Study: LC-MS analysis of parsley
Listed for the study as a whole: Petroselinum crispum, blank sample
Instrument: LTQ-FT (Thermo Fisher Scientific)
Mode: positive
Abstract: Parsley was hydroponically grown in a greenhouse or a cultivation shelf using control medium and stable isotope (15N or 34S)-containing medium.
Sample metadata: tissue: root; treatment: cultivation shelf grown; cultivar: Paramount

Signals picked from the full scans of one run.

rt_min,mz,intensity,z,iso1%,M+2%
100.16,701.4642,4.1e4,1,44,-
100.16,659.3696,3.4e4,1,42,-
100.19,475.3934,7.6e4,1,37,-
100.19,328.2847,4.1e4,-,-,-
100.19,789.8110,3.7e4,-,-,-
100.19,516.4201,3.4e4,-,-,-
100.22,614.2891,9.0e4,-,-,-
100.22,552.8629,7.7e4,-,-,-
100.22,691.0726,7.2e4,-,-,-
100.22,394.9069,3.9e4,-,-,-
100.22,1382.0936,3.6e4,-,-,-
100.22,1105.6974,3.4e4,-,-,-
100.22,651.1560,3.4e4,-,-,-
100.22,460.7220,2.9e4,-,-,-
100.25,762.4156,4.7e4,1,48,-
100.25,449.2896,3.6e4,-,-,-
100.28,502.6123,3.9e4,-,-,-
100.32,556.3999,5.6e4,1,41,-
100.35,614.3016,7.6e4,-,-,-
100.35,691.0832,6.6e4,-,-,-
100.35,789.8032,4.6e4,-,-,-
100.38,552.8715,6.7e4,-,-,-
100.41,971.5098,5.8e4,1,57,19
100.41,834.6159,3.3e4,1,43,-
100.41,339.1591,3.2e4,-,-,-
100.41,598.4022,2.9e4,-,-,-
100.45,407.2581,8.0e4,1,25,-
100.45,488.3373,4.9e4,-,-,-
100.45,502.3532,4.7e4,1,30,-
100.45,516.3686,4.3e4,1,42,-
100.45,509.2667,3.4e4,-,-,-
100.48,614.3193,7.0e4,-,-,-
100.48,552.8965,4.7e4,-,-,-
100.48,262.2165,2.9e4,-,-,-
100.51,502.6262,3.9e4,-,-,-
100.54,691.1036,6.0e4,-,-,-
100.54,409.2486,3.1e4,-,-,-
100.54,614.3324,3.1e4,-,-,-
100.60,614.2819,7.3e4,-,-,-
100.60,691.0637,6.0e4,-,-,-
